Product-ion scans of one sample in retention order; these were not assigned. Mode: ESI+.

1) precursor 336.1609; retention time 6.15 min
> 336.1615 999
> 136.0525 364
> 317.2205 360
> 319.2271 313
> 131.0031 279
> 124.1105 250
> 334.2776 237
> 185.0966 212
> 317.2686 195
> 318.2155 161
> 145.0642 157
> 277.1541 157
> 112.0285 152
> 138.0495 144
> 223.2436 140
> 306.1323 140
> 299.1976 131
> 334.1474 123
> 137.1014 119
> 307.0815 119
> 117.0687 114
> 136.0123 114

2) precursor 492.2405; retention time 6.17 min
> 176.0368 999
> 317.2116 633
> 281.1895 228
> 221.1156 202
> 300.2095 194
> 318.2234 181
> 299.1967 151
> 163.1121 146
> 131.0793 138
> 187.1142 138
> 413.1342 138
> 189.1287 129
> 389.0072 125
> 439.2151 125
> 478.3209 125
> 155.0108 121
> 369.8800 116
> 446.0143 116
> 453.1736 116
> 133.0664 108
> 185.1375 108
> 215.1451 108

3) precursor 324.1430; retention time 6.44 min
> 324.1468 999
> 155.0340 429
> 277.1453 429
> 137.1340 190
> 322.2622 190
> 272.1577 168
> 172.0843 164
> 297.1593 155
> 151.1128 146
> 166.0690 141
> 278.1424 137
> 305.2489 133
> 113.0986 119
> 201.9473 115
> 206.1264 110
> 230.1546 110
> 249.2180 110
> 276.2588 106
> 123.1128 102
> 312.1899 102
> 262.7654 97
> 227.0594 93

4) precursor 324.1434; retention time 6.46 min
> 324.1424 999
> 277.1394 242
> 123.1160 139
> 155.0344 131
> 303.6716 101
> 313.1858 98
> 189.0499 93
> 245.1130 93
> 259.0925 87
> 251.0105 79
> 296.0941 79
> 177.0508 76
> 183.0181 73
> 188.1146 73
> 292.1634 71
> 133.0455 65
> 278.1464 65
> 276.1244 63
> 283.2737 63
> 203.1884 60
> 249.2605 60
> 159.1137 52

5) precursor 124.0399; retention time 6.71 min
> 124.0405 999
> 84.9590 16

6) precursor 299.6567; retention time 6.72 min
> 184.0748 999
> 263.1404 586
> 253.7379 480
> 214.9384 426
> 290.1344 413
> 259.2559 373
> 263.1023 373
> 180.0466 360
> 215.1527 360
> 244.2095 346
> 239.2084 333
> 128.9867 320
> 240.0975 320
> 181.1603 306
> 211.2195 306
> 274.2274 293
> 215.0162 280
> 136.9335 266
> 246.9942 253
> 138.1326 240
> 229.9843 240
> 255.2084 226

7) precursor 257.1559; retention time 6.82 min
> 225.1339 999
> 234.1414 967
> 246.1538 527
> 170.0817 440
> 130.0831 368
> 168.0904 360
> 190.0962 328
> 177.0900 280
> 234.2863 264
> 235.1043 264
> 128.0078 256
> 109.1053 240
> 237.1464 240
> 242.1446 232
> 255.1567 232
> 81.0691 224
> 173.1357 224
> 204.1058 224
> 216.1243 224
> 233.1402 216
> 226.1348 208
> 104.0174 192

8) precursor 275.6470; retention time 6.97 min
> 240.1005 999
> 170.9086 666
> 237.0778 578
> 232.9564 561
> 205.1189 508
> 82.0747 491
> 237.1491 491
> 237.9926 473
> 240.0112 456
> 133.0635 438
> 178.1643 438
> 145.9877 421
> 135.1151 386
> 98.9862 368
> 214.9426 316
> 247.0621 298
> 181.1626 280
> 196.9292 280
> 210.9913 280
> 256.2600 263
> 255.9785 210

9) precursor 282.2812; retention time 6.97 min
> 282.2822 999
> 252.2681 116
> 111.1214 112
> 83.0873 84
> 110.0948 82
> 128.9875 70
> 133.0600 65
> 231.1057 65
> 269.7443 58
> 184.0733 56
> 209.1546 56
> 247.0206 54
> 247.2400 51
> 264.2743 51
> 265.2253 51
> 241.0963 49
> 275.2597 44
> 246.9932 42
> 97.0990 37
> 179.0670 26
> 191.0376 26

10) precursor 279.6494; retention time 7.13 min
> 184.0741 999
> 240.1013 470
> 124.9985 333
> 172.9520 222
> 86.0926 206
> 261.2872 206
> 260.2042 201
> 82.0071 196
> 132.9959 185
> 269.8438 185
> 262.1515 174
> 152.1135 164
> 244.0479 164
> 133.1017 153
> 121.1048 143
> 141.9999 143
> 184.0313 137
> 185.0807 137
> 259.0688 137
> 172.9160 132
> 136.9289 127
> 162.9453 127

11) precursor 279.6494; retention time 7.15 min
> 240.0999 999
> 184.0707 670
> 125.0005 516
> 136.9300 406
> 104.1053 271
> 154.9489 264
> 241.1019 264
> 95.0861 258
> 269.8662 239
> 270.1339 232
> 143.0127 226
> 191.0427 213
> 88.0368 206
> 133.1007 193
> 118.9287 180
> 172.9608 180
> 93.0683 174
> 137.1342 161
> 198.9695 161
> 200.0808 161
> 226.0803 161
> 242.9355 161

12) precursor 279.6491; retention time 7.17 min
> 184.0752 999
> 258.0441 550
> 263.2405 410
> 163.1217 372
> 181.0289 333
> 124.9912 318
> 240.0965 302
> 81.0664 294
> 228.9744 263
> 166.0632 248
> 189.0448 248
> 86.0983 232
> 249.1153 225
> 260.1477 217
> 250.8911 209
> 233.0424 201
> 133.0699 186
> 178.1689 186
> 216.9854 186
> 270.1481 186
> 137.1305 178
> 138.9879 178

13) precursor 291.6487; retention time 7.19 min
> 104.1060 999
> 240.1021 723
> 133.1037 689
> 102.9050 586
> 279.1584 586
> 116.9863 568
> 270.1430 517
> 239.1042 500
> 97.0648 482
> 86.0957 465
> 176.9880 465
> 128.9807 448
> 184.0843 448
> 95.0837 431
> 193.0980 413
> 219.1049 413
> 130.9987 396
> 181.0258 396
> 198.9651 396
> 257.0235 396
> 190.9611 379
> 216.9621 379

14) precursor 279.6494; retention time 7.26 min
> 184.0759 999
> 104.1077 645
> 210.9690 455
> 190.9640 404
> 271.1435 393
> 194.9783 309
> 240.0984 309
> 228.9796 292
> 242.1040 286
> 167.0465 253
> 251.1182 230
> 241.1082 225
> 119.0840 213
> 254.9956 213
> 192.9621 208
> 250.1233 202
> 91.0523 185
> 219.0537 185
> 238.0778 185
> 148.0392 180
> 96.0867 168
> 131.0003 168

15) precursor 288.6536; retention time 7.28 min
> 184.0746 999
> 256.0106 762
> 240.1017 628
> 86.0959 525
> 188.9274 474
> 287.1333 381
> 287.0807 371
> 237.9965 360
> 119.0217 350
> 210.9722 340
> 214.9446 340
> 279.8630 340
> 148.1254 330
> 155.9893 330
> 241.1057 330
> 112.9956 319
> 228.9636 299
> 275.1716 299
> 93.0699 288
> 166.0574 288
> 117.0716 278
> 138.0153 278

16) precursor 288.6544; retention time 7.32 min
> 184.0742 999
> 104.1095 981
> 240.1057 798
> 210.9733 535
> 256.0085 535
> 180.9563 482
> 190.9648 464
> 214.9461 430
> 154.9415 377
> 229.0712 377
> 229.9866 377
> 170.0378 333
> 149.0124 298
> 79.0538 280
> 172.9544 272
> 280.1400 254
> 128.0620 245
> 162.0126 245
> 197.9826 245
> 258.0417 237
> 113.0640 228
> 247.1260 228

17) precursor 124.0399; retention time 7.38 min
> 124.0405 999
> 123.0587 180
> 124.0856 180
> 123.0910 42

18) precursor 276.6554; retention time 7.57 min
> 184.0756 999
> 95.0837 964
> 118.9234 946
> 167.0482 946
> 173.1452 838
> 240.0894 714
> 228.9828 660
> 109.1064 607
> 201.0709 571
> 267.8282 571
> 185.0794 500
> 190.1469 500
> 226.0094 464
> 190.0721 446
> 190.9671 446
> 274.0195 446
> 99.0805 428
> 157.1046 428
> 160.1219 428
> 234.9942 428
> 137.1336 410
> 167.0262 410

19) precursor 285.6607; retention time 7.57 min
> 277.1542 999
> 184.0751 481
> 228.9780 195
> 136.9311 190
> 162.9509 166
> 86.0947 137
> 167.0500 132
> 124.9993 130
> 180.9591 128
> 172.9535 125
> 216.9822 125
> 269.0052 111
> 198.9666 106
> 240.1049 101
> 118.9222 89
> 258.8135 89
> 265.1195 84
> 116.1514 82
> 154.9431 79
> 268.1220 77
> 90.0653 75
> 157.9558 75

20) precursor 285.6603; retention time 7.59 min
> 167.0457 999
> 277.1632 958
> 180.9579 945
> 104.1080 891
> 162.9493 688
> 118.9218 675
> 125.0010 675
> 154.9436 675
> 184.0741 662
> 255.0067 662
> 136.9290 634
> 267.8911 621
> 276.7121 621
> 198.9698 594
> 276.8771 513
> 256.0037 486
> 143.0763 473
> 240.0338 446
> 208.0116 432
> 166.0646 405
> 112.9923 378
> 210.9746 378

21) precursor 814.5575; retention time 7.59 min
> 518.3234 999
> 459.2501 361
> 519.3269 260
> 104.1076 84
> 460.2533 76
> 313.2753 49
> 146.9838 37
> 520.3295 31

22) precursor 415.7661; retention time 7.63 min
> 277.1594 999
> 406.7603 725
> 184.0741 343
> 286.1648 340
> 104.1061 270
> 198.9718 216
> 228.9823 201
> 296.0642 185
> 214.0545 174
> 216.9813 170
> 313.1944 170
> 225.1890 166
> 246.9912 162
> 137.1410 158
> 314.0683 154
> 163.0158 150
> 408.7574 150
> 335.1847 147
> 180.9645 131
> 187.1091 131
> 406.6572 131
> 167.0455 127

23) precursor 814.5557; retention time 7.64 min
> 518.3223 999
> 459.2496 293
> 519.3260 258
> 460.2538 75
> 104.1068 71
> 313.2763 57
> 520.3258 37

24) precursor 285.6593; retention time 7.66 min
> 277.1588 999
> 154.9440 527
> 104.1056 518
> 124.9958 518
> 267.9062 390
> 274.9052 372
> 180.9595 363
> 278.2789 363
> 184.0753 354
> 192.9639 345
> 199.9804 336
> 216.9807 318
> 231.9770 263
> 118.9157 254
> 177.9964 254
> 210.9785 254
> 273.0293 254
> 240.0335 245
> 167.0490 236
> 268.2920 236
> 174.9906 227
> 267.2626 227

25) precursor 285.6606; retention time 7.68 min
> 277.1548 999
> 257.2490 511
> 123.1194 326
> 184.0734 326
> 261.0766 318
> 196.1726 289
> 216.9856 266
> 260.0931 259
> 172.0927 252
> 228.9825 252
> 271.2272 252
> 177.0447 244
> 268.3003 237
> 256.0031 215
> 136.9323 207
> 203.0665 200
> 154.9380 192
> 185.0729 185
> 240.0894 185
> 277.7995 185
> 83.0837 178
> 184.9513 178

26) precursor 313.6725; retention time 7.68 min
> 313.6760 999
> 277.1578 449
> 184.0757 247
> 270.2267 199
> 296.0562 171
> 167.0431 164
> 294.1395 161
> 217.9996 142
> 286.1599 142
> 111.1136 130
> 212.2381 130
> 198.9702 126
> 288.1676 111
> 228.0911 107
> 144.0694 104
> 131.9238 101
> 136.9279 98
> 149.0107 98
> 149.0361 92
> 226.9413 92
> 245.0925 89
> 253.1946 89

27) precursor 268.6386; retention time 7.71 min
> 184.0758 999
> 131.0022 353
> 150.0433 347
> 104.1053 326
> 136.9304 285
> 112.9930 265
> 125.0039 258
> 97.1049 245
> 204.0642 245
> 172.9554 238
> 177.0124 238
> 178.9350 231
> 228.9842 231
> 210.9930 217
> 213.9455 211
> 216.9819 197
> 208.0965 184
> 239.8377 184
> 118.9188 170
> 186.9477 170
> 259.0433 170
> 111.1161 163

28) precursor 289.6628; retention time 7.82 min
> 240.1042 999
> 184.0823 792
> 214.9467 609
> 256.0069 551
> 104.1073 528
> 198.9746 436
> 270.9885 390
> 177.0332 379
> 284.0334 379
> 256.1182 368
> 267.2695 368
> 152.1503 356
> 155.0034 344
> 196.9357 333
> 97.0606 321
> 97.1019 321
> 122.1059 321
> 202.0099 310
> 210.9445 310
> 277.1517 310
> 239.9988 299
> 252.9576 287

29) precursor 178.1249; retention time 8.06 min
> 178.1260 999
> 91.0530 147
> 131.0062 117
> 155.0290 111
> 119.0465 42
> 167.0194 39

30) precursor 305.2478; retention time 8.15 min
> 121.1030 999
> 154.9447 999
> 277.1661 979
> 247.9928 939
> 172.9531 859
> 177.1089 839
> 131.0823 819
> 137.1314 699
> 88.0401 679
> 211.1526 659
> 249.1816 659
> 133.0564 639
> 191.1122 639
> 232.9524 639
> 283.1612 639
> 303.2276 599
> 192.9620 579
> 201.1666 579
> 174.1357 559
> 107.0900 539
> 126.0316 539
> 303.1293 539

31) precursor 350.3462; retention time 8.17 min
> 285.2920 999
> 327.1999 755
> 193.1879 666
> 339.6801 666
> 340.1774 666
> 311.1960 644
> 249.2588 622
> 131.0905 599
> 220.0091 577
> 105.0699 555
> 216.9151 555
> 93.0386 533
> 119.0856 533
> 161.0239 533
> 185.1335 511
> 348.3339 489
> 213.1039 466
> 219.0553 466
> 312.2688 466
> 235.2085 444
> 200.0387 422
> 264.2639 422

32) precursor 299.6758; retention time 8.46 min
> 291.1705 999
> 299.6756 837
> 192.9582 325
> 136.9306 306
> 282.1721 294
> 184.0742 275
> 270.1420 217
> 188.7888 197
> 154.9425 194
> 88.0388 186
> 95.0858 186
> 278.8192 166
> 293.9653 147
> 135.9215 143
> 288.1628 139
> 118.9223 135
> 228.9653 135
> 279.1552 132
> 125.0022 124
> 210.9606 124
> 224.0632 124
> 287.0582 124

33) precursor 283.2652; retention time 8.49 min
> 184.0764 999
> 118.9191 946
> 190.9616 946
> 228.9790 936
> 247.2417 873
> 136.9331 831
> 154.9425 662
> 265.2483 662
> 172.9529 631
> 85.1011 589
> 210.9690 568
> 97.1013 558
> 104.1057 526
> 88.0386 515
> 177.1700 505
> 246.9917 505
> 158.0444 484
> 240.1078 442
> 105.1084 410
> 109.0888 347
> 139.1178 347
> 209.1879 347

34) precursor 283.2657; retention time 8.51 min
> 184.0741 999
> 86.0969 941
> 172.9507 930
> 265.2623 873
> 247.2480 792
> 85.1007 632
> 97.0973 609
> 113.1010 597
> 158.0411 586
> 104.1088 562
> 136.9304 551
> 153.1310 551
> 166.0644 517
> 195.1755 425
> 270.1122 402
> 81.0676 390
> 210.9628 390
> 213.1846 390
> 228.9827 390
> 259.9932 390
> 263.1497 390
> 155.1539 379

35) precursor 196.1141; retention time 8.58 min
> 196.1139 999
> 149.0136 874
> 130.9993 402
> 167.0243 354
> 79.0533 194
> 93.0698 184
> 133.1013 177
> 147.1155 160
> 112.9893 149
> 98.9761 146
> 81.0691 135
> 91.0612 128
> 95.0890 118
> 121.1051 118
> 145.1041 108
> 119.0889 101
> 132.0098 101
> 137.0595 97
> 148.9883 97
> 185.0376 90
> 123.1173 83
> 136.0458 83

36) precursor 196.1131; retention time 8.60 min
> 196.1160 999
> 131.0007 497
> 149.0133 426
> 95.0835 297
> 167.0257 259
> 135.1231 159
> 173.1377 150
> 107.0813 142
> 94.0682 138
> 105.0680 121
> 186.1070 117
> 123.1185 113
> 137.0130 105
> 121.1043 100
> 155.9833 100
> 185.0492 100
> 95.0408 92
> 100.9917 92
> 111.9761 92
> 152.0779 92
> 91.0542 88
> 189.0457 84

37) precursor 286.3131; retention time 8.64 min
> 286.3160 999
> 284.3313 903
> 242.1342 143
> 127.1483 115
> 254.9136 102
> 175.0674 99
> 267.9292 99
> 187.1464 78
> 196.1133 71
> 181.1210 68
> 170.9956 62
> 261.2136 62
> 240.0780 59
> 243.0165 59
> 257.2450 59
> 284.2841 47
> 256.0796 43

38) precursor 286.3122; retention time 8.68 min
> 284.3321 999
> 286.3131 718
> 284.2638 96
> 242.1355 81
> 105.1085 75
> 276.1768 75
> 113.0604 73
> 185.0649 73
> 85.0996 70
> 205.1184 67
> 243.0208 64
> 258.2459 64
> 121.0990 61
> 244.2197 58
> 118.0820 55
> 275.2602 55
> 149.1341 44
> 145.0871 35

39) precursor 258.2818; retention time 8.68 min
> 258.2797 999
> 131.0039 382
> 85.0630 129
> 147.0785 129
> 216.1469 125
> 214.9805 117
> 81.0671 109
> 167.0245 101
> 190.9604 94
> 166.9765 82
> 242.1437 82
> 241.0613 78
> 149.0129 74
> 193.1665 74
> 237.0213 74
> 213.1051 59
> 199.1310 51
> 85.1008 43

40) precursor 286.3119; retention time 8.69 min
> 286.3102 999
> 284.3344 737
> 240.1255 176
> 240.9200 139
> 272.0978 119
> 284.2394 111
> 242.1330 106
> 242.9137 106
> 275.2506 106
> 256.1509 102
> 139.0045 98
> 121.0398 90
> 201.2084 90
> 271.1231 82
> 149.0170 74
> 258.9222 65
> 99.1157 49

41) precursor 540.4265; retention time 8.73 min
> 540.4269 999
> 340.3225 521
> 283.2665 246
> 184.0754 193
> 538.3880 105
> 123.1173 83
> 341.3244 69
> 355.3224 67
> 366.3392 45
> 284.2687 35
> 102.0901 33
> 81.0703 31
> 340.2637 27
> 106.0501 24
> 257.7901 23
> 390.2674 21
> 180.9578 20
> 479.2676 19
> 166.9492 18
> 260.1071 18
> 422.3952 18
> 197.9892 18

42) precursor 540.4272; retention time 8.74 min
> 540.4264 999
> 340.3219 461
> 184.0745 159
> 283.2656 149
> 341.3278 120
> 123.1186 90
> 538.3906 62
> 366.3392 49
> 355.3258 37
> 538.2504 22
> 366.3045 22
> 284.2590 21
> 522.3276 18
> 125.0021 18
> 300.2923 16
> 343.1958 16
> 413.2744 16

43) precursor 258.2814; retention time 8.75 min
> 258.2843 999
> 131.0079 206
> 149.0149 155
> 244.1223 126
> 204.1177 119
> 86.0952 97
> 245.1333 93
> 223.0517 81
> 89.0589 71
> 216.1655 61

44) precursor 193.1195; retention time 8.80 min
> 135.0444 999
> 193.1206 963
> 167.0286 839
> 149.0158 749
> 86.1042 464
> 133.0196 446
> 137.1321 357
> 123.0901 214

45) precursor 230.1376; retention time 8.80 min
> 230.1374 999
> 112.0276 244
> 149.0130 110
> 196.1218 90
> 167.0215 68
> 142.9649 65
> 131.0036 63
> 223.0483 59
> 121.0996 54
> 163.9870 54
> 187.9945 54
> 215.1400 54
> 222.9431 54
> 168.0166 45
> 149.0715 41
> 123.1211 32

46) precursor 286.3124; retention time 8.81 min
> 286.3119 999
> 284.3336 164
> 244.9520 56
> 85.0990 52
> 257.2523 41
> 216.9787 39
> 246.9241 37

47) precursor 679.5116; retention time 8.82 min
> 351.2522 999
> 352.2579 215
> 348.2431 112
> 348.7450 61
> 512.8771 61
> 512.3815 45

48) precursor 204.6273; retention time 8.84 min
> 193.1181 999
> 149.0141 402
> 131.0047 319
> 167.0283 301
> 202.1250 273
> 95.0864 227
> 185.0349 124
> 137.1363 93
> 135.1147 90
> 193.2010 90
> 111.1176 70
> 127.1113 70
> 94.0727 67
> 134.9981 64
> 81.0703 62
> 184.1147 57
> 194.1355 54
> 86.9763 51
> 109.0960 46

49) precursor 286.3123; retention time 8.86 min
> 286.3132 999
> 284.3306 295
> 89.0620 84
> 264.1188 82
> 274.1340 67
> 87.1063 50
> 245.1016 50
> 187.9727 48
> 136.9328 46
> 220.9266 41
> 174.9606 38
> 98.9825 26

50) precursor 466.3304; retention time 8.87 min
> 466.3246 999
> 294.3151 639
> 448.3089 269
> 295.3222 177
> 155.0123 165
> 464.3025 137
> 136.0491 134
> 312.3311 125
> 392.2876 116
> 340.2241 104
> 389.3219 104
> 168.0934 101
> 164.0276 98
> 352.2720 98
> 121.1006 95
> 175.1078 95
> 376.2928 92
> 343.2384 89
> 463.3090 89
> 175.0255 82
> 407.3250 79
> 420.6964 79

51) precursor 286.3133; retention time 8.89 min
> 286.3142 999
> 284.3313 126
> 131.0337 111
> 85.1079 105
> 226.2391 87
> 244.1422 87
> 186.0813 78
> 171.9798 75
> 272.9882 72
> 85.0936 60
> 111.1146 60
> 284.2900 60
> 107.0861 51
> 167.0219 36

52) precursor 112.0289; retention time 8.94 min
> 112.0286 999
> 107.0123 304
> 97.0099 284
> 106.0005 184
> 100.0125 132
> 108.0131 124
> 88.0177 112
> 110.0179 112
> 99.0804 80
> 83.0572 60
> 108.9695 48

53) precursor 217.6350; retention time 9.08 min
> 149.0138 999
> 206.1266 984
> 167.0246 609
> 131.0031 599
> 197.1220 527
> 216.1223 188
> 149.1355 152
> 133.1001 132
> 207.1293 127
> 205.1337 119
> 123.1177 117
> 161.1275 117
> 147.1182 101
> 100.9722 99
> 203.7577 91
> 198.1219 86
> 215.1340 86
> 177.0122 84
> 95.0823 81
> 181.9701 74
> 81.0702 68
> 137.1362 68

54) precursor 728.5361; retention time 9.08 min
> 377.2682 999
> 374.2610 385
> 374.7608 224
> 551.3979 216
> 551.8972 149
> 378.2706 143
> 243.1449 88
> 552.3976 54
> 337.2111 49
> 379.2792 31
> 375.2583 31

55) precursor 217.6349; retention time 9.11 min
> 197.1204 999
> 149.0129 923
> 206.1273 840
> 167.0248 675
> 95.0849 319
> 131.0011 292
> 81.0676 185
> 215.1353 156
> 135.1176 124
> 112.9928 110
> 157.0970 83
> 163.1521 83
> 183.1098 78
> 216.1231 78
> 205.1201 73
> 207.1099 73
> 111.0803 71
> 163.9872 68
> 208.1304 68
> 122.1115 66
> 85.0645 63
> 197.2225 63

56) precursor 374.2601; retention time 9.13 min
> 374.2608 999
> 337.2058 336
> 263.2392 183
> 337.2755 118
> 149.0136 98
> 245.2266 82
> 167.0253 72
> 206.1263 69
> 319.1944 64
> 131.0029 62
> 264.2377 56
> 355.2186 55
> 243.1479 49
> 197.1202 49
> 355.2868 38
> 223.0520 33
> 149.1329 30
> 338.2101 28
> 161.1326 27
> 95.0855 24
> 79.0546 23
> 372.2849 22

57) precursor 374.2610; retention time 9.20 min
> 374.2617 999
> 337.2056 441
> 263.2404 351
> 337.2754 124
> 264.2426 122
> 245.2290 119
> 149.0137 109
> 319.1948 98
> 131.0023 79
> 95.0845 66
> 338.2090 57
> 206.1265 57
> 109.1044 55
> 81.0705 53
> 167.0246 53
> 161.1337 49
> 355.2873 46
> 355.2221 43
> 123.1168 41
> 197.1234 38
> 246.2323 32
> 179.1844 29

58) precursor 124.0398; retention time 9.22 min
> 124.0398 999
> 81.0698 35

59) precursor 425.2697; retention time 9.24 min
> 425.2755 999
> 374.2617 289
> 423.2787 105
> 248.1448 92
> 183.0446 81
> 147.1206 65
> 190.0458 65
> 165.0558 58
> 95.0856 55
> 381.7467 54
> 126.0357 52
> 131.0029 52
> 225.0887 52
> 374.1379 50
> 363.2457 45
> 282.2862 44
> 150.1084 42
> 160.9802 42
> 181.0811 41
> 249.1468 41
> 321.2245 41
> 336.3332 39

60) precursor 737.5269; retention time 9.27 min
> 379.2719 999
> 378.2730 919
> 409.2035 796
> 377.2686 754
> 563.3982 699
> 383.2454 595
> 386.2600 567
> 335.1678 555
> 560.3859 478
> 263.2430 455
> 386.7638 341
> 559.3834 337
> 384.7471 332
> 337.2699 330
> 384.2431 318
> 560.8867 309
> 264.2411 248
> 411.2070 248
> 382.2468 245
> 355.2843 241
> 559.8864 233
> 563.9003 220

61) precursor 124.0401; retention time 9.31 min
> 124.0397 999
> 97.0290 34

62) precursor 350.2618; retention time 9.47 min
> 350.2629 999
> 331.2166 220
> 149.0142 166
> 239.2386 166
> 313.2065 152
> 231.1466 140
> 348.2631 125
> 167.0200 100
> 136.0605 91
> 340.6821 91
> 332.2136 88
> 179.1442 66
> 138.9877 64
> 340.0856 64
> 222.1367 61
> 240.1627 61
> 311.1920 61
> 131.0048 59
> 199.0165 59
> 205.0338 59
> 115.0552 56
> 317.3278 56

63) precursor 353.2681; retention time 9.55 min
> 353.2680 999
> 351.2995 127
> 329.1633 108
> 311.1984 87
> 211.1324 59
> 268.1853 58
> 213.0463 56
> 251.2784 53
> 264.2643 52
> 338.3438 52
> 223.0559 50
> 329.2060 50
> 253.0712 47
> 285.0423 47
> 123.1118 46
> 184.9513 44
> 351.2564 44
> 329.1379 43
> 184.0728 41
> 166.0794 38
> 303.1755 38
> 78.0794 37

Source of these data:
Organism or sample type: Mus musculus
Acquired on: maXis
Preparation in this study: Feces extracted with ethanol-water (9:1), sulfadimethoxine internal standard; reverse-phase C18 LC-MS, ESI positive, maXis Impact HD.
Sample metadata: material: feces; strain: C57Bl/6; health: CD8KO; treatment: normal chow diet; time: 11 months; extract: ethanol-water (9:1); genotype: Cd8a knockout; antibiotics: none; method: reverse phase C18, ESI positive, maXis Impact HD
Title: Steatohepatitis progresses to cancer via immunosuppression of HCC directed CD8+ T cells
